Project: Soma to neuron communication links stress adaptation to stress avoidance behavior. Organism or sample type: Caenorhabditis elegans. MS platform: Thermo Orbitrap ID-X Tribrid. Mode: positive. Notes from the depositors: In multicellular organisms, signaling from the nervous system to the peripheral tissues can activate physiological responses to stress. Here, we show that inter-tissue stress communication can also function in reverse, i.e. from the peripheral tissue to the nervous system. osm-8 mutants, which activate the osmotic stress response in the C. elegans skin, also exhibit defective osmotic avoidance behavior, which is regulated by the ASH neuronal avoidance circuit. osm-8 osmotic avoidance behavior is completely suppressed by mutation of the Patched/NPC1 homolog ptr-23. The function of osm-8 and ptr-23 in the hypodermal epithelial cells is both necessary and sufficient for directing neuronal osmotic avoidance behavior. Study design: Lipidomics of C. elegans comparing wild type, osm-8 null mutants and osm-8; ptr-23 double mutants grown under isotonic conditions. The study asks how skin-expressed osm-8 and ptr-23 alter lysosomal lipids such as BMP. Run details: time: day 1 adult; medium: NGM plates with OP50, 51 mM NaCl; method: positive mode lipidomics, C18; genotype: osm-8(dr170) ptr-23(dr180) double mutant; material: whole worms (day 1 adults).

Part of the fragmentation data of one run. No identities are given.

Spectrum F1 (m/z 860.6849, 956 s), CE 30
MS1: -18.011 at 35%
mass	Relative intensity
100.2430	15
176.3908	15
184.0726	100
239.6785	13
394.0641	14
792.7792	14

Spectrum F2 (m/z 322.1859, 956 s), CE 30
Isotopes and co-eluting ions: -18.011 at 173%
mass	Relative intensity
59.1364	86
60.9765	100
62.6332	86
76.3521	90
252.4716	85

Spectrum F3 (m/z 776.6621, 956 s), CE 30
mass	Relative intensity
184.0732	100
185.0766	16
186.0777	10

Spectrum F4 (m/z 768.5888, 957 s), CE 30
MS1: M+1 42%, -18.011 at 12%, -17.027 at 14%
mass	Relative intensity
85.1011	23
85.9720	13
120.9662	57
164.0083	100
605.5523	52
627.5512	92
725.5172	25

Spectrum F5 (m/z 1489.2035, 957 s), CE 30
mass	Relative intensity
184.0731	100

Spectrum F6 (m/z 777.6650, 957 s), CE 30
mass	Relative intensity
184.0731	100
185.0765	19
186.0779	9

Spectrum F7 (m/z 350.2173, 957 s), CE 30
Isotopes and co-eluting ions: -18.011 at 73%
mass	Relative intensity
60.1251	91
88.0450	87
95.5823	88
168.5579	91
210.9446	100

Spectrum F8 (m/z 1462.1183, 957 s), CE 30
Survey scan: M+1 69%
mass	Relative intensity
165.8932	38
184.0734	96
225.8531	40
247.1079	42
283.8384	48
605.5483	100
606.5477	56
739.2201	43

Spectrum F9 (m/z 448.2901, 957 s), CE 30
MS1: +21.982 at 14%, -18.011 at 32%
mass	Relative intensity
53.4073	25
63.5282	23
88.1120	100
160.9156	24

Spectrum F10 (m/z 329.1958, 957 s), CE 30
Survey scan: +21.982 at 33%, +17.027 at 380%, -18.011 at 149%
mass	Relative intensity
66.1503	76
75.9253	85
80.9672	77
86.4854	79
96.5677	80
112.9399	75
144.4529	100

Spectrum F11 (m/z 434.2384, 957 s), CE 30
mass	Relative intensity
51.3786	89
77.7342	95
88.1122	95
129.1967	100
129.9929	93
191.1284	84
210.6889	86
223.3998	85

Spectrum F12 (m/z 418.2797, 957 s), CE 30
mass	Relative intensity
69.9611	87
88.1122	100
91.7956	82
114.2858	72

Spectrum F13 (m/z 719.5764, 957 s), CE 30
mass	Relative intensity
103.0196	8
299.8633	6
326.2744	8
327.2811	7
547.4949	7
578.5561	7
659.5590	8
719.5783	100

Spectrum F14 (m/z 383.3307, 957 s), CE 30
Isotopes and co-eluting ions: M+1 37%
mass	Relative intensity
83.0376	21
84.1284	18
215.4188	21
272.2638	19
383.3299	100

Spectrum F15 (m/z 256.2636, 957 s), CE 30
mass	Relative intensity
56.9358	17
176.0437	22
195.1438	17
246.0846	15
256.2626	100

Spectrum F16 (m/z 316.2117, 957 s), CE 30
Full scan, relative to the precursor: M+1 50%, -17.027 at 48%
mass	Relative intensity
59.2720	95
98.3576	100

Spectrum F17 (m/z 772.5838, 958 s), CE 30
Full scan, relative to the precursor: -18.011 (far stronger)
mass	Relative intensity
184.0733	100

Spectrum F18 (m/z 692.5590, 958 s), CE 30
mass	Relative intensity
85.1009	45
99.0439	46
138.0979	51
317.0703	42
449.7904	46
551.5411	100

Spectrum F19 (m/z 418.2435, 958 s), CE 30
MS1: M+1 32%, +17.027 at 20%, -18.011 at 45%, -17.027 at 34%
mass	Relative intensity
55.4391	79
88.1117	90
97.0650	100
132.4066	77
148.4148	76
316.6015	67

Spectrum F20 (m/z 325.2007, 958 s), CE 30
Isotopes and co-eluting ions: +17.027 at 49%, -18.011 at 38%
mass	Relative intensity
58.9333	95
181.0291	97
211.0351	99
300.1691	100

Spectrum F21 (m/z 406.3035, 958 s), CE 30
mass	Relative intensity
108.9470	40
266.7980	38
330.3979	43
397.2975	71
406.3036	100

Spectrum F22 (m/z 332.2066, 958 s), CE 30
mass	Relative intensity
60.6247	79
77.2009	75
84.5843	69
88.1116	100
92.6351	70
163.4591	84
208.6785	74

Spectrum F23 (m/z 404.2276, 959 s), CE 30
mass	Relative intensity
88.1117	100
94.8643	52
97.0644	76
234.1715	62

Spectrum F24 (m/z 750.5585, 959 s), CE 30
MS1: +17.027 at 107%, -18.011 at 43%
mass	Relative intensity
88.1119	100
165.1812	5
325.8340	5
391.2141	5
526.9625	5
620.3877	5
670.3712	5

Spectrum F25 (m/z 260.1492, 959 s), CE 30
mass	Relative intensity
50.5721	100
52.2589	87
72.2355	91
79.6655	81
141.3017	92
169.0869	92
177.3978	91

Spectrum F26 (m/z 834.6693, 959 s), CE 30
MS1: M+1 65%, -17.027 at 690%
mass	Relative intensity
87.6743	14
93.6670	15
184.0726	100
452.5368	13

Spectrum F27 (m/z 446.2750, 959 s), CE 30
mass	Relative intensity
51.5318	35
87.0449	35
88.1120	100
102.1274	61
110.6805	39
185.4999	38

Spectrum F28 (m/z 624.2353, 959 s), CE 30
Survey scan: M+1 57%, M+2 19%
mass	Relative intensity
111.0440	67
199.2008	56
239.0947	100
295.1020	59
295.8164	50

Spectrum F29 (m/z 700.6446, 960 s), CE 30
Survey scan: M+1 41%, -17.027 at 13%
mass	Relative intensity
119.9132	42
246.2243	49
268.0961	60
517.5316	100
521.4356	51
570.6398	50

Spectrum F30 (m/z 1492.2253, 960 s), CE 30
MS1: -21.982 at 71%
mass	Relative intensity
184.0738	27
612.5683	99
613.5708	69
736.5640	100
737.5646	82
778.5115	10
795.6362	60
796.6407	62
1478.9966	10

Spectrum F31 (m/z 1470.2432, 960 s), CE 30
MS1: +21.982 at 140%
mass	Relative intensity
184.0734	100
342.7694	20
1293.2360	24

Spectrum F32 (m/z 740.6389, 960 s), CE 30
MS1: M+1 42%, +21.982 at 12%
mass	Relative intensity
79.0441	47
113.0596	100
117.8871	43
150.0074	46
184.0720	60
681.5300	70

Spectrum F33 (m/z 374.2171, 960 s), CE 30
mass	Relative intensity
59.0604	44
88.1117	100
102.1272	46
187.8312	45
224.0236	42

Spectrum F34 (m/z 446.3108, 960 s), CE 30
mass	Relative intensity
59.0603	48
88.1118	100
102.1281	42
108.0664	33
123.0802	43
187.9213	32

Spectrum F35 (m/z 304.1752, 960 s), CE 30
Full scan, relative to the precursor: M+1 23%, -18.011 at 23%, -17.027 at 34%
mass	Relative intensity
50.3214	100
76.7824	79
99.0445	93
100.9791	85
130.6631	82
130.7947	88
186.7299	88
252.2897	94

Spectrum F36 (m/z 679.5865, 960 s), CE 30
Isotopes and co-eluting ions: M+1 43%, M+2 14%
mass	Relative intensity
83.0492	42
95.0493	50
113.0596	100
180.8589	27
427.7866	30
489.5007	88
512.5099	36

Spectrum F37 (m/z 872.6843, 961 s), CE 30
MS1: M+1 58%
mass	Relative intensity
103.9184	13
184.0739	100
244.9165	14
440.2367	17
814.6274	15

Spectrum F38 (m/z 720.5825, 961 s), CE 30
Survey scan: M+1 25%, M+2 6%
mass	Relative intensity
80.0649	6
122.1550	2
579.5437	3
631.7813	2
660.5648	6
720.5822	100

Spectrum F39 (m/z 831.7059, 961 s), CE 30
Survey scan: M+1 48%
mass	Relative intensity
151.0824	9
184.0728	100
185.0770	16
186.2400	11
196.8846	11
264.0827	10
269.0249	11
611.2339	10

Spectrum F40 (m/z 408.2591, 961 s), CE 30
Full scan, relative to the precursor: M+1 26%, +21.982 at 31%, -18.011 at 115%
mass	Relative intensity
51.3547	62
81.3631	62
97.0649	100
108.7531	59
119.7494	58
121.3144	60
123.0810	64
152.5868	61
175.4895	59
224.7249	56
251.5887	63

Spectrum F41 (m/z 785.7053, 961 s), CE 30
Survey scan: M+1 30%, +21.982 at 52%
mass	Relative intensity
88.1118	30
184.0730	100
238.2533	6
250.2524	18
588.5731	5
643.5701	5
644.5720	17

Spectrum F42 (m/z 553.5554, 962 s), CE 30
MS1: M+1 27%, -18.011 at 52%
mass	Relative intensity
59.0602	92
63.8110	100
83.7733	78
94.4542	86
97.4044	94
97.7070	79
143.1300	100
198.7857	84
322.6369	85
347.6032	86

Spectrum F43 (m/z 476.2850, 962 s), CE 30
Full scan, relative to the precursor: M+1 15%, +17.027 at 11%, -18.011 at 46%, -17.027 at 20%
mass	Relative intensity
88.1118	100
219.8704	69
294.2312	66
472.2447	73

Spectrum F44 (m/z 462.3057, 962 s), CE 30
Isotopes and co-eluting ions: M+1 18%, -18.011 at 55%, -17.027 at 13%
mass	Relative intensity
59.0603	100
88.1120	95
102.1277	47
398.9012	41

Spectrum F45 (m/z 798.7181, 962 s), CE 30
mass	Relative intensity
86.0973	4
95.0853	4
102.1275	18
184.0733	100
222.9444	3
344.7201	3
657.5801	28
658.5817	7
697.5052	4
739.5696	7

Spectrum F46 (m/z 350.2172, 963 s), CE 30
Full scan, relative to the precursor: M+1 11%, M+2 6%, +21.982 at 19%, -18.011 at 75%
mass	Relative intensity
62.7488	88
77.9357	88
78.2006	84
83.8974	86
88.3984	100
101.2840	90

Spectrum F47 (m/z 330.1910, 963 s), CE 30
mass	Relative intensity
56.9171	80
62.2254	70
63.4605	76
79.2453	71
85.7893	69
88.1121	100
92.2529	80

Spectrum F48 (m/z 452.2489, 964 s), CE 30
mass	Relative intensity
82.8848	59
89.0596	75
133.0854	100
216.0859	55
222.0193	53
239.1517	77
270.7473	64
316.7432	63
330.3499	63
388.2049	68

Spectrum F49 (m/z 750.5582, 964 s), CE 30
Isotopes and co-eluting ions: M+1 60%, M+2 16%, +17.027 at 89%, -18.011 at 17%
mass	Relative intensity
88.1119	100
147.1825	4
184.0744	6
260.2073	4
267.0281	4

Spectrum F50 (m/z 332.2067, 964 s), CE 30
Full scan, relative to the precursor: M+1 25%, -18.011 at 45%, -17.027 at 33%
mass	Relative intensity
88.1125	84
113.0594	82
156.0889	100
200.0986	86
218.1902	88
285.0445	92

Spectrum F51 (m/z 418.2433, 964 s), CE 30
mass	Relative intensity
52.5278	38
72.2714	35
74.5166	36
88.1122	100
118.4988	50
126.4293	41
130.2537	35
164.6048	41
301.5980	35

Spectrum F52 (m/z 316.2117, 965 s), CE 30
mass	Relative intensity
58.9386	63
76.0034	66
251.9217	76
316.2132	100

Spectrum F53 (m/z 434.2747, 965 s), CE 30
mass	Relative intensity
57.0697	96
59.0603	73
65.9022	54
71.0852	68
74.0962	77
83.0853	83
88.1122	77
97.1011	100
111.1166	70
225.7612	62
284.8608	57

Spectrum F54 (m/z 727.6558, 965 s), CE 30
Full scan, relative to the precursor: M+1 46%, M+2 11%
mass	Relative intensity
82.0857	64
93.1290	65
95.0069	67
110.8733	61
165.0424	69
174.8396	60
181.0180	67
185.1895	60
212.2495	68
213.0768	72
307.3488	65
337.2754	100
360.7935	73
439.3327	69
440.2214	60
443.2856	61
486.5114	63
684.9023	66

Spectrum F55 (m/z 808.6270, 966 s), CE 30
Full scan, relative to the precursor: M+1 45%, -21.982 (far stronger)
mass	Relative intensity
140.0683	1
184.0731	3
185.0761	1
470.3091	1
808.6264	100

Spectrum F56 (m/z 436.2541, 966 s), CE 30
mass	Relative intensity
133.1011	11
149.0231	100
167.0328	17
180.0101	11
190.0049	13
199.9884	11

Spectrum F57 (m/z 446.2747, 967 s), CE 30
mass	Relative intensity
88.1117	100
102.1281	73
164.8948	44
201.1557	47

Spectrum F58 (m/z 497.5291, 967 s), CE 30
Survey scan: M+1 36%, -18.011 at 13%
mass	Relative intensity
59.0601	97
83.0857	89
111.1172	100
116.1171	72
264.8264	86

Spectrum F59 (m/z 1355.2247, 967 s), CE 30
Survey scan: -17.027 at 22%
mass	Relative intensity
173.0815	100
1001.6506	31

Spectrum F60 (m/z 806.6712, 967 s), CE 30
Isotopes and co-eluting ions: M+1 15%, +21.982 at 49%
mass	Relative intensity
86.0965	4
184.0731	100
185.0765	31
186.0776	18
